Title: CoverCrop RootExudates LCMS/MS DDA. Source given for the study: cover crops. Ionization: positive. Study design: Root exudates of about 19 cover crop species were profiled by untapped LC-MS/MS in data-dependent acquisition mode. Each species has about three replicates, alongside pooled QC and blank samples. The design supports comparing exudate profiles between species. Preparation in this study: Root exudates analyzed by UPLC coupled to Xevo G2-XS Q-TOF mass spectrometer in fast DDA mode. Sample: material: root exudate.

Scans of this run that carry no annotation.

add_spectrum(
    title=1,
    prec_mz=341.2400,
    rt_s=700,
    peaks=[(83.091,6500),(95.085,5250),(117.056,6500),(145.070,5000),(151.079,5250),(159.123,6002),(161.018,6253),(181.094,6002),(199.055,6253),(205.924,6751),(257.134,6002),(282.169,5000),(297.293,5501),(300.168,5501),(301.065,9999),(301.077,6253),(301.133,5250),(324.269,5000)]
)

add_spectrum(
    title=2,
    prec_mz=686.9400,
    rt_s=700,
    peaks=[(283.835,490),(288.920,464),(306.800,490),(335.077,645),(401.223,748),(404.000,464),(431.096,464),(437.298,464),(445.269,877),(479.914,542),(508.245,1032),(529.211,1110),(584.887,1393),(614.339,568),(647.285,516),(657.414,516),(670.541,464),(686.943,9999)]
)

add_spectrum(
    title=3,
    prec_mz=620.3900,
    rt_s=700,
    peaks=[(103.082,4124),(158.093,3375),(186.183,3124),(228.140,2999),(232.910,2748),(281.233,3999),(316.103,2999),(338.059,9999),(373.712,2874),(418.460,3249),(431.227,2999),(469.780,5497),(475.295,3124),(510.758,4874),(516.237,8249),(538.136,2999),(540.799,3749),(610.384,3124)]
)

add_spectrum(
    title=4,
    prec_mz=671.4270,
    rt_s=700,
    peaks=[(82.940,5643),(89.060,5643),(100.107,4616),(287.155,5127),(326.243,4870),(333.851,6151),(409.793,5383),(431.387,9740),(438.753,5127),(459.302,5643),(462.367,8972),(502.230,6924),(529.364,4616),(612.920,5643),(634.499,5127),(640.851,4616),(643.416,9999),(659.698,5897)]
)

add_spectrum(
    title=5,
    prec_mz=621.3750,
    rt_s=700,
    peaks=[(160.043,5503),(161.122,6502),(174.035,7002),(177.117,5753),(177.130,5249),(249.089,5249),(273.130,5503),(302.064,7002),(343.028,4750),(355.075,7002),(358.229,5753),(366.104,9999),(369.815,5249),(377.311,6003),(389.240,5503),(439.095,7501),(523.344,5503),(581.322,7501)]
)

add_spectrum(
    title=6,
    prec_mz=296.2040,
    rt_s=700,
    peaks=[(95.077,2366),(95.086,6235),(96.921,3440),(121.100,3548),(140.967,2580),(151.114,3871),(202.059,2366),(209.083,2688),(210.066,5268),(213.054,2902),(213.133,2796),(213.171,3548),(225.166,9999),(237.091,3764),(253.190,5052),(254.122,3010),(255.234,5125),(255.287,3548)]
)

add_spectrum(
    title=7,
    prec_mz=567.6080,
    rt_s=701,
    peaks=[(133.989,3258),(149.035,6125),(184.067,3258),(210.059,6909),(235.137,2608),(283.052,2869),(305.131,3388),(327.204,2737),(327.834,3648),(362.013,2737),(385.173,3780),(417.132,2608),(483.326,2737),(487.375,2737),(509.318,2608),(513.375,2737),(566.071,3519),(567.602,9999)]
)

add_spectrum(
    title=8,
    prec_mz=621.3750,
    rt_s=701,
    peaks=[(193.121,9999),(276.056,4899),(313.036,4285),(339.156,5306),(364.104,4285),(375.220,4285),(443.387,7346),(477.087,4081),(479.195,5306),(490.819,4693),(493.446,4081),(500.938,4081),(541.447,5306),(563.301,4693),(564.277,4081),(564.300,7548),(573.333,4487),(609.604,6530)]
)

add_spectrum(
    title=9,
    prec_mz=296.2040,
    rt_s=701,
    peaks=[(58.956,7853),(67.061,8566),(80.062,6426),(84.958,5951),(95.082,9999),(116.052,5000),(136.042,6426),(171.932,6664),(195.063,6426),(213.115,8804),(215.077,5237),(239.171,7853),(252.177,6188),(256.270,8090),(266.096,5000),(268.199,5713),(279.208,6902),(290.701,6188)]
)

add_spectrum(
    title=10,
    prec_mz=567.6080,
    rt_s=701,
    peaks=[(145.112,9999),(166.089,3052),(231.035,3895),(233.020,2420),(290.983,1999),(320.303,2842),(362.960,2737),(369.215,2737),(382.203,2104),(424.905,1999),(430.815,2947),(454.187,2314),(464.273,5260),(485.174,2104),(486.074,2314),(522.219,2209),(527.294,4419),(555.269,2525)]
)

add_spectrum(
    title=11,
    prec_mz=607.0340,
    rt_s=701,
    peaks=[(98.922,3673),(117.092,9999),(181.099,7755),(214.115,3673),(224.236,4489),(237.182,5101),(269.043,4489),(341.220,4489),(414.187,7961),(441.385,4082),(448.487,5510),(456.345,4898),(473.388,4898),(521.328,4287),(566.314,4082),(589.294,5308),(590.110,8978),(597.931,5712)]
)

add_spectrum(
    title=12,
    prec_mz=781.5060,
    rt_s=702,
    peaks=[(118.048,758),(276.994,842),(342.957,1011),(373.258,758),(466.747,884),(497.710,758),(581.120,1432),(648.366,800),(658.696,800),(699.259,2274),(700.957,969),(739.332,800),(745.297,1389),(745.467,1011),(746.553,1263),(781.512,9999)]
)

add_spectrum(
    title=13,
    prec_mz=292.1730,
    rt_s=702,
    peaks=[(80.949,5524),(91.056,3681),(141.092,5339),(145.096,3498),(152.068,6627),(155.087,4420),(182.095,3866),(183.089,5889),(192.081,6073),(201.050,4785),(208.112,4233),(209.120,4785),(223.132,4050),(232.174,4420),(251.054,9999),(263.172,4420),(265.196,3866),(277.130,4420)]
)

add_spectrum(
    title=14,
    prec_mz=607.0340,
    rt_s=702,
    peaks=[(112.105,1066),(218.775,2015),(238.247,1363),(255.240,1600),(258.109,1066),(305.260,2074),(348.090,1244),(350.184,5273),(421.263,1066),(439.038,1778),(449.091,1066),(539.474,1718),(546.417,1422),(552.298,1126),(564.992,1185),(567.224,1244),(580.126,1837),(607.036,9999)]
)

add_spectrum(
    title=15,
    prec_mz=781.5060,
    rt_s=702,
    peaks=[(184.077,550),(299.263,528),(307.102,396),(409.202,594),(427.021,550),(481.782,440),(509.467,440),(543.075,396),(543.160,528),(638.229,396),(640.256,616),(646.460,770),(650.958,418),(667.332,484),(675.104,528),(697.544,440),(725.396,550),(781.507,9999)]
)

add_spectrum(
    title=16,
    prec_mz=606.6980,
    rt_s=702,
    peaks=[(117.082,4318),(131.074,4773),(133.086,4547),(157.123,4547),(218.185,5681),(221.168,9999),(283.263,4318),(287.122,4318),(309.277,5457),(357.196,7731),(373.214,5000),(401.310,7502),(408.155,6591),(429.753,5910),(440.963,6591),(565.255,4547),(566.271,5000),(566.372,7044)]
)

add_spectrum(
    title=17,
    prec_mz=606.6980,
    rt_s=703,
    peaks=[(135.089,970),(233.060,803),(233.226,1003),(255.240,1171),(265.128,736),(283.264,970),(291.140,1003),(313.276,803),(376.319,770),(378.986,1171),(421.461,770),(446.837,736),(453.344,937),(478.970,870),(542.373,736),(546.604,1305),(561.345,736),(606.705,9999)]
)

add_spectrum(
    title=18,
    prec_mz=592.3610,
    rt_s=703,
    peaks=[(84.047,4399),(159.138,4000),(253.115,4000),(261.133,8198),(327.240,7796),(333.365,7796),(351.153,4597),(352.885,3799),(374.888,8396),(375.114,9999),(461.416,6398),(500.289,3799),(513.305,3799),(522.463,4000),(534.331,7199),(547.281,3799),(560.528,4399),(575.336,5000)]
)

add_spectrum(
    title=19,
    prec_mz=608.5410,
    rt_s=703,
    peaks=[(89.062,1125),(109.102,1125),(187.977,918),(251.101,895),(281.250,9999),(282.247,941),(282.264,1423),(282.283,1378),(283.261,3347),(283.270,1019),(284.275,1010),(328.001,1033),(328.305,643),(467.287,1493),(525.828,666),(526.788,666),(565.562,1332),(608.546,2527)]
)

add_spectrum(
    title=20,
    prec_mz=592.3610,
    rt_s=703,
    peaks=[(62.982,8463),(139.098,9617),(213.097,9999),(367.192,9617),(377.850,6921),(419.250,6921),(451.202,8846),(493.312,8074),(511.888,7310),(512.397,8074),(514.701,6921),(523.415,6921),(525.400,8074),(569.341,7692),(574.432,9999)]
)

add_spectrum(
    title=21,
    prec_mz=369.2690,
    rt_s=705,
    peaks=[(115.055,4136),(139.017,6897),(139.049,3619),(164.928,4656),(177.119,4483),(179.101,4136),(185.126,3619),(194.097,5000),(204.049,4136),(211.053,4136),(221.129,8965),(231.058,3966),(253.111,3792),(266.183,3792),(281.165,3619),(327.060,4483),(329.302,9999),(351.174,4136)]
)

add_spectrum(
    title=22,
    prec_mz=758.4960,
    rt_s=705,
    peaks=[(193.025,376),(283.257,507),(283.268,470),(343.135,620),(368.205,413),(426.344,601),(443.074,507),(451.212,432),(489.195,451),(493.177,413),(580.412,771),(621.959,376),(622.068,583),(633.317,789),(701.377,376),(710.445,639),(711.934,451),(758.492,9999)]
)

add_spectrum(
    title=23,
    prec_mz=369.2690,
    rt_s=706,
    peaks=[(107.089,3031),(135.086,5908),(136.050,3787),(150.042,5152),(172.024,3031),(179.102,5908),(185.132,3485),(193.085,6210),(195.105,6210),(235.134,9999),(235.172,3182),(261.029,3636),(271.202,3031),(277.184,3182),(328.270,4241),(329.310,3332),(333.045,4241),(353.230,3182)]
)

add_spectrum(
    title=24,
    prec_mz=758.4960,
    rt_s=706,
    peaks=[(89.064,641),(203.164,608),(281.052,608),(283.268,709),(284.269,675),(512.388,743),(528.657,675),(557.301,1924),(559.340,878),(581.271,675),(604.368,1081),(621.796,1013),(674.379,945),(690.945,675),(710.959,709),(712.613,641),(723.251,844),(758.494,9999)]
)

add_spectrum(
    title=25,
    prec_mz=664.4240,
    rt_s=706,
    peaks=[(173.012,7273),(224.135,6063),(245.165,9094),(264.077,5456),(274.146,5456),(283.252,5757),(283.270,5456),(307.259,5757),(309.278,5757),(395.216,7579),(436.855,8793),(540.192,6666),(561.378,9999),(620.392,6063),(624.402,6666),(645.252,8182),(646.539,6063),(647.400,7579)]
)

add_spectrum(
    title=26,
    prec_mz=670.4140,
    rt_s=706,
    peaks=[(90.060,4444),(174.021,9073),(179.116,3703),(230.197,3888),(283.259,3517),(300.168,4629),(340.839,4444),(348.870,3703),(352.165,4629),(376.204,3703),(398.377,5185),(414.109,9073),(483.172,3703),(515.274,5370),(540.214,5185),(604.411,9999),(610.748,4444),(630.196,3703)]
)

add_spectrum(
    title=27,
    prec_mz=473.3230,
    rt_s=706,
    peaks=[(87.051,8904),(189.056,3636),(210.193,4545),(237.125,4545),(244.165,4906),(255.208,3636),(278.106,3636),(324.334,5637),(372.296,6542),(373.174,3636),(380.182,4545),(432.236,9999),(432.325,4906),(433.140,3636),(433.313,9999),(437.267,5998),(457.282,3636),(465.742,4362)]
)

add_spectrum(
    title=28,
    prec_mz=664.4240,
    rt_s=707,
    peaks=[(119.008,1089),(207.057,990),(259.100,990),(281.255,990),(283.281,2228),(309.289,1534),(310.131,1138),(337.144,891),(369.269,891),(422.995,990),(479.012,941),(524.444,1633),(558.328,1287),(560.862,1386),(577.216,941),(591.379,1733),(609.394,1089),(664.428,9999)]
)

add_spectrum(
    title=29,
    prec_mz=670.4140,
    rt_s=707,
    peaks=[(184.072,2957),(209.136,4366),(211.116,3097),(223.102,3097),(267.171,3381),(280.853,2816),(283.032,2676),(283.256,6480),(283.267,9999),(342.051,6056),(395.091,5490),(443.320,3238),(494.828,2816),(500.601,4790),(551.198,3238),(631.053,3521),(653.367,5914),(654.402,4505)]
)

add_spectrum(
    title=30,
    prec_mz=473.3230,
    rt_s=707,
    peaks=[(123.070,7352),(201.043,5294),(212.980,6764),(216.076,5588),(245.107,5294),(267.872,5882),(305.145,5882),(315.155,5882),(333.826,5294),(337.221,5588),(347.277,9999),(365.225,7646),(391.209,5294),(413.154,6470),(433.283,5882),(433.334,6470),(443.085,7058),(455.346,6176)]
)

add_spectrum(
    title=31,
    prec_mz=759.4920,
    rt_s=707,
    peaks=[(155.095,325),(249.177,438),(281.055,373),(283.262,584),(352.971,406),(364.239,422),(406.334,390),(430.289,325),(472.251,454),(479.175,325),(541.421,325),(577.131,357),(612.791,325),(668.675,519),(669.451,308),(715.457,454),(741.532,325),(759.496,9999)]
)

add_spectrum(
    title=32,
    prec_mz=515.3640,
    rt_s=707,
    peaks=[(97.098,5682),(154.089,4545),(156.123,4545),(175.041,7042),(252.881,5454),(271.171,5000),(281.203,6137),(283.278,5454),(309.172,5227),(360.207,5000),(371.238,5454),(382.336,9089),(385.145,5227),(399.202,5454),(457.253,5682),(495.171,7042),(497.411,9999),(498.314,5682)]
)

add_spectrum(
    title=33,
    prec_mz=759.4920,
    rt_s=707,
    peaks=[(133.088,278),(390.278,278),(404.311,278),(429.323,291),(456.822,251),(467.210,251),(552.380,304),(555.313,291),(637.758,265),(655.072,344),(659.776,344),(672.978,291),(677.958,265),(714.461,304),(718.367,794),(718.969,331),(751.032,265),(759.498,9999)]
)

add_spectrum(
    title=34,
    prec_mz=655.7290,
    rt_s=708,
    peaks=[(169.095,9162),(170.083,5000),(297.984,5275),(305.246,5000),(314.180,7776),(376.966,6389),(382.228,6108),(384.884,5552),(431.109,5552),(439.307,6664),(480.099,5552),(505.805,5830),(520.173,9443),(538.935,7495),(574.975,6389),(609.311,5275),(609.377,7495),(614.379,9999)]
)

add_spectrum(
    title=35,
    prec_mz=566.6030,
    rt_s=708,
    peaks=[(89.062,4592),(163.161,9999),(169.048,4592),(311.199,5411),(381.208,3772),(396.232,3279),(397.253,3443),(405.105,4264),(428.323,3608),(435.065,3279),(443.830,7377),(444.791,3279),(449.152,4100),(485.267,4755),(498.345,4428),(522.140,3279),(527.441,4100),(533.844,3443)]
)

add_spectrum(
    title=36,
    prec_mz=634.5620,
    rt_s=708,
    peaks=[(207.066,890),(227.084,1102),(281.254,9999),(282.242,847),(282.271,2882),(283.266,9453),(307.260,2966),(307.278,847),(307.847,1017),(308.263,1525),(309.282,6227),(316.190,932),(322.185,932),(357.108,1694),(362.924,932),(406.210,890),(531.329,974),(616.320,890)]
)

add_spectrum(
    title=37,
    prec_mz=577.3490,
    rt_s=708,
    peaks=[(177.169,604),(206.889,528),(217.846,704),(231.066,528),(285.149,478),(323.223,780),(365.258,906),(424.188,478),(457.280,679),(480.175,453),(490.117,553),(494.182,503),(520.179,478),(561.173,453),(572.369,478),(577.354,9999)]
)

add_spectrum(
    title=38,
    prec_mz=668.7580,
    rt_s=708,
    peaks=[(145.122,4465),(185.080,3750),(192.133,7680),(223.894,4284),(239.148,4643),(246.039,5356),(281.049,5356),(283.263,3571),(329.816,4284),(391.190,4284),(425.149,5000),(438.091,3750),(532.365,3571),(586.853,4465),(587.908,3750),(619.481,9999),(622.449,4284),(651.282,4284)]
)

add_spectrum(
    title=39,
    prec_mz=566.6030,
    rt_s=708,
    peaks=[(89.064,5375),(97.100,2750),(184.886,3251),(263.166,3125),(296.095,2625),(323.247,3501),(342.300,2750),(365.179,3376),(371.082,2500),(400.242,2500),(465.194,3000),(467.226,5375),(473.366,2750),(484.293,8622),(508.258,4499),(509.358,9999),(520.286,3376),(555.881,2875)]
)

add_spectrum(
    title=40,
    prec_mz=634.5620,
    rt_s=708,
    peaks=[(111.124,1308),(281.237,3672),(281.249,7452),(281.263,2430),(282.255,3408),(283.260,9944),(283.275,6055),(284.275,2383),(284.285,2571),(307.264,6215),(308.273,1215),(309.264,1816),(309.284,9999),(310.293,1869),(357.107,1262),(372.256,1308),(566.313,2056),(634.556,4948)]
)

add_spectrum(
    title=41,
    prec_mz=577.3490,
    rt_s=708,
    peaks=[(138.092,4615),(255.064,4807),(261.074,4230),(265.132,7312),(282.200,5962),(285.151,9999),(311.131,7886),(333.206,5000),(333.902,4807),(342.200,6731),(349.008,4615),(376.940,5577),(442.254,5769),(473.322,4615),(501.339,6927),(511.039,6346),(564.360,4422),(566.803,4037)]
)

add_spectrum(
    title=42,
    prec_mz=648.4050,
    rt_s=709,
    peaks=[(80.948,3636),(103.080,3333),(192.132,4241),(200.128,3939),(224.870,2878),(277.164,3030),(329.064,7121),(343.812,3786),(387.233,4241),(407.176,7877),(432.079,2878),(441.222,3786),(475.302,3180),(581.255,9999),(602.021,3636),(613.481,3030),(621.367,3030),(639.325,3939)]
)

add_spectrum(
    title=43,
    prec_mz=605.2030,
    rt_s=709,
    peaks=[(89.060,3238),(162.934,3520),(198.121,3097),(264.854,4645),(318.885,2957),(330.033,3380),(339.178,3097),(343.180,3097),(344.240,3801),(349.083,2957),(375.253,3097),(389.276,9999),(469.059,4082),(506.233,3238),(523.933,6334),(533.339,3662),(538.966,3238),(548.254,8450)]
)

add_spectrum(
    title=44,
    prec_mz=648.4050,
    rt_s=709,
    peaks=[(64.983,2769),(201.092,1846),(245.149,1539),(252.972,2693),(259.165,3156),(291.879,1924),(371.242,1385),(391.193,2155),(391.323,1385),(395.235,1539),(453.222,3693),(510.147,2386),(564.276,1385),(605.359,1385),(625.367,2155),(631.648,3078),(648.407,9999)]
)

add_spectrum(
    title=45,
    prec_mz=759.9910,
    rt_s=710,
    peaks=[(133.087,3619),(172.147,3103),(300.122,3448),(321.899,3448),(367.224,3619),(395.230,4827),(447.954,3965),(482.156,3448),(497.710,9999),(509.461,3275),(517.320,3103),(526.839,3965),(578.156,3103),(583.690,4137),(646.802,4654),(675.036,3619),(675.299,3448)]
)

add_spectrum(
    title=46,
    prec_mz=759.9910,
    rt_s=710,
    peaks=[(207.064,773),(225.163,594),(247.195,654),(312.214,981),(317.218,1961),(331.042,594),(547.341,624),(558.239,594),(569.354,594),(589.069,1160),(623.155,594),(669.458,1456),(670.681,1427),(686.386,535),(701.483,1041),(702.270,892),(742.411,594),(759.993,9999)]
)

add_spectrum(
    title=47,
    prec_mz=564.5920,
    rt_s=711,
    peaks=[(128.070,5259),(166.093,2253),(221.128,2576),(265.196,2039),(299.321,2147),(301.086,2684),(377.334,3005),(412.214,3757),(441.804,5902),(441.819,5044),(442.793,3221),(450.278,2253),(475.007,2147),(501.412,2790),(515.329,4294),(524.189,2361),(558.656,3112),(564.589,9999)]
)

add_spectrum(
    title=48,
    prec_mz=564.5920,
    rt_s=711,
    peaks=[(153.004,2846),(157.110,3598),(195.170,1841),(229.158,3263),(237.042,1925),(250.985,2594),(301.001,3429),(310.320,2929),(319.043,4519),(393.318,1757),(395.229,3095),(432.276,2342),(441.795,3180),(441.811,9999),(451.135,1925),(473.359,2342),(520.550,2092),(524.385,2846)]
)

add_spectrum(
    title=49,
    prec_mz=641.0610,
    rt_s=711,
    peaks=[(101.062,1032),(142.951,1126),(196.136,2532),(242.233,1172),(269.242,1126),(283.254,1126),(319.935,1501),(377.114,1172),(386.228,1172),(395.226,1032),(464.389,1313),(496.656,4454),(503.265,1220),(543.383,1735),(579.313,1454),(615.067,1641),(624.448,1313),(641.068,9999)]
)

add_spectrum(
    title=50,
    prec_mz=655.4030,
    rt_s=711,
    peaks=[(216.065,514),(233.177,325),(260.170,342),(285.844,616),(378.200,1096),(395.233,325),(512.956,360),(531.398,428),(537.047,479),(559.516,496),(587.403,479),(608.348,428),(620.699,548),(621.496,616),(630.514,377),(633.877,479),(637.492,411),(655.412,9999)]
)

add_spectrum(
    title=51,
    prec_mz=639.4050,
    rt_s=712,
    peaks=[(159.137,2485),(177.116,1455),(213.120,1515),(255.234,1515),(256.999,1515),(269.242,2849),(283.255,2942),(283.267,2363),(310.204,1455),(316.132,1758),(323.090,1817),(350.216,1576),(457.792,2303),(502.933,1999),(584.015,9999),(613.397,2968),(621.443,1999),(639.413,7055)]
)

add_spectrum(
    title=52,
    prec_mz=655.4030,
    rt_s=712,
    peaks=[(145.104,4348),(245.143,4131),(265.180,5651),(319.182,8696),(319.223,4131),(355.126,4565),(363.263,4565),(377.158,3912),(389.103,6737),(404.854,4782),(406.687,4131),(543.397,4565),(571.115,9999),(609.343,3912)]
)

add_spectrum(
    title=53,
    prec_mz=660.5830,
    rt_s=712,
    peaks=[(94.076,506),(223.165,428),(255.083,603),(301.066,720),(307.269,2937),(309.281,3149),(317.169,428),(330.131,544),(395.226,486),(409.277,467),(492.251,622),(578.986,467),(580.383,467),(620.982,758),(628.045,836),(641.403,428),(646.409,680),(660.590,9999)]
)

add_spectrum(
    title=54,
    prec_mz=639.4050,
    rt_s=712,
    peaks=[(101.065,4602),(181.157,3650),(235.168,4284),(269.252,3808),(283.265,3967),(297.212,4919),(297.272,5078),(323.138,4443),(325.375,5712),(334.944,5239),(359.221,3967),(497.817,9999),(511.327,4760),(577.173,3491),(594.369,4602),(599.307,5239),(611.379,3491),(639.414,6825)]
)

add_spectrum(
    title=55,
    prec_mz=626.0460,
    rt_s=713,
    peaks=[(166.095,7142),(200.131,4764),(221.162,7860),(245.106,4764),(258.103,5953),(276.135,4525),(283.239,4525),(284.166,4764),(301.073,5714),(322.188,8099),(327.210,5714),(338.267,5953),(399.038,5000),(399.068,5000),(401.273,9999),(559.129,5714),(581.123,5714),(604.334,7381)]
)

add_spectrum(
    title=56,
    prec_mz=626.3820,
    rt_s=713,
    peaks=[(116.077,6362),(212.136,7725),(233.180,5455),(327.225,3635),(365.123,3332),(395.246,6516),(427.291,9999),(470.405,3181),(539.922,3788),(551.397,3030),(555.375,3030),(559.129,6209),(559.147,3788),(567.522,3030),(581.202,3181),(593.320,3030),(608.597,3181),(609.550,3181)]
)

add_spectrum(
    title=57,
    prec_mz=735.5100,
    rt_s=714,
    peaks=[(200.137,2195),(213.109,2439),(300.215,3537),(323.142,2439),(372.092,2804),(387.155,2439),(396.023,2439),(429.296,4146),(461.087,2439),(481.741,9999),(483.061,2195),(496.049,2928),(509.445,2928),(598.262,2439),(640.738,4512),(667.407,6341),(694.987,2439),(700.572,2317)]
)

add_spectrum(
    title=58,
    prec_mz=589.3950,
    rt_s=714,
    peaks=[(100.916,2959),(221.050,3098),(222.148,2677),(233.918,2677),(247.131,2536),(259.133,3098),(281.283,2536),(281.296,2677),(315.152,3521),(327.146,2536),(418.868,3380),(530.339,4648),(541.548,3803),(548.205,3521),(548.257,4227),(549.238,5492),(575.054,9999),(587.262,2677)]
)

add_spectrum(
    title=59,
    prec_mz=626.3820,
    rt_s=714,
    peaks=[(103.073,6277),(112.893,5349),(133.092,9070),(180.188,7674),(249.172,5579),(283.274,5813),(368.193,5579),(396.819,5115),(428.083,9531),(446.741,6742),(449.241,5579),(539.333,6976),(543.126,5579),(564.354,5115),(583.260,6043),(598.445,5813),(608.589,7904),(616.183,9999)]
)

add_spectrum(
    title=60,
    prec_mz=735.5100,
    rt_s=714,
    peaks=[(101.057,8122),(222.165,3749),(233.185,4375),(245.124,4164),(271.248,3957),(305.218,4164),(315.157,9999),(335.218,3749),(380.975,4164),(395.818,4164),(430.249,4164),(473.281,3749),(531.213,4789),(532.202,3749),(554.460,6248),(620.455,6038),(630.521,4164),(657.431,4789)]
)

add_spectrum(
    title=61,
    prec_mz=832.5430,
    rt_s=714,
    peaks=[(217.170,476),(282.048,384),(325.320,348),(355.089,714),(356.058,330),(567.628,330),(593.040,366),(609.881,439),(614.299,513),(635.668,403),(658.211,330),(715.447,384),(734.623,769),(787.243,384),(793.983,439),(832.545,9999)]
)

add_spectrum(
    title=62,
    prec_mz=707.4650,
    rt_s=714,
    peaks=[(117.091,2117),(197.119,3295),(259.215,4824),(314.097,3295),(327.161,3059),(329.140,2589),(335.218,2353),(351.066,2471),(395.230,3881),(439.950,2353),(574.309,2471),(582.361,3766),(587.396,2471),(623.366,9999),(634.991,2471),(640.487,3059),(671.420,2941),(672.446,2235)]
)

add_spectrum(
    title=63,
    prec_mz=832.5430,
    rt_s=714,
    peaks=[(158.093,1653),(159.098,1367),(355.068,2610),(355.080,3374),(430.076,1595),(465.360,1424),(479.320,3930),(505.101,1139),(531.054,1653),(656.728,1937),(675.321,1025),(676.479,1538),(679.998,1139),(768.893,1139),(775.808,1709),(792.027,1538),(828.748,1880),(832.546,9999)]
)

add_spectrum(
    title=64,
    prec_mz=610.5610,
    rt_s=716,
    peaks=[(283.264,9999),(284.266,1016)]
)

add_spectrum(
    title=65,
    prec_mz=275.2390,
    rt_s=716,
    peaks=[(93.067,7656),(95.086,2785),(109.108,6032),(119.088,3479),(120.057,2785),(121.101,7869),(121.108,9999),(123.120,2785),(125.074,3133),(131.921,7773),(135.116,8934),(146.047,2899),(179.184,3248),(194.096,2899),(233.126,6267),(234.153,5039),(247.132,5798),(261.150,3016)]
)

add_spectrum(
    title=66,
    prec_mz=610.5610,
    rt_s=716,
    peaks=[(283.264,9999),(284.266,1120)]
)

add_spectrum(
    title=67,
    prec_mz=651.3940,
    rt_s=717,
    peaks=[(57.068,6662),(283.263,4523),(298.178,5476),(324.214,5000),(330.114,4284),(335.204,4284),(371.118,4760),(389.995,4523),(395.161,4284),(459.731,4523),(510.130,9999),(547.060,5000),(605.361,7381),(606.424,5236),(607.247,4523)]
)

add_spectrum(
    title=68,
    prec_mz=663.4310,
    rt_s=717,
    peaks=[(89.056,3580),(190.076,4328),(204.135,3580),(237.216,2835),(319.219,2835),(387.305,9999),(400.102,8951),(427.477,2835),(447.310,3133),(505.114,3283),(506.284,2835),(517.364,2984),(524.843,3283),(585.159,5968),(589.399,3881),(641.760,6118),(646.344,3133),(651.716,3283)]
)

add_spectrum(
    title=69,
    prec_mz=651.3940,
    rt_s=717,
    peaks=[(147.122,1566),(219.103,1175),(289.183,1175),(299.006,1398),(309.277,2460),(332.276,3077),(352.772,1398),(361.138,1398),(395.170,1623),(403.888,1343),(485.299,1230),(510.381,1119),(530.823,1958),(546.814,1175),(603.412,1734),(617.388,1063),(635.477,1287),(651.392,9999)]
)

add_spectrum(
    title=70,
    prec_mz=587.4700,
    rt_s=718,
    peaks=[(113.103,3519),(145.111,9446),(205.045,3519),(224.866,4259),(227.134,3519),(250.159,6480),(302.076,5368),(306.823,4444),(353.099,4631),(389.224,9999),(396.851,3704),(431.078,4815),(435.138,4815),(472.668,4631),(490.362,3888),(526.400,5184),(544.467,4444),(547.309,3888)]
)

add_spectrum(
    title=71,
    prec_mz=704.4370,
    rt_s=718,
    peaks=[(133.087,596),(236.153,855),(247.115,518),(326.298,648),(363.040,881),(367.247,1243),(386.237,1140),(407.181,803),(441.266,674),(549.419,803),(563.529,751),(599.967,596),(626.397,570),(679.455,596),(682.448,984),(688.328,1114),(690.421,544),(704.444,9999)]
)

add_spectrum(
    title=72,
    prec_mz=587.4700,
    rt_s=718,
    peaks=[(80.949,4490),(246.158,4897),(250.153,5509),(250.168,9999),(254.044,4897),(290.213,4490),(301.212,7140),(306.165,4285),(333.148,6121),(345.263,9179),(374.026,6531),(411.208,5099),(425.326,7551),(425.355,5509),(494.406,4692),(517.231,5509),(529.415,4897),(576.505,4897)]
)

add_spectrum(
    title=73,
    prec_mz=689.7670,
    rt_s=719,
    peaks=[(160.145,497),(167.112,525),(216.060,552),(244.156,552),(351.023,580),(381.272,552),(394.119,580),(424.282,608),(461.259,718),(491.340,1299),(505.333,829),(532.374,552),(581.393,580),(603.158,552),(613.427,552),(633.956,718),(667.404,525),(689.766,9999)]
)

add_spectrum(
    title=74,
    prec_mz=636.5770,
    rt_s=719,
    peaks=[(283.266,9999),(284.267,2166),(309.283,8963),(367.232,420),(577.244,432)]
)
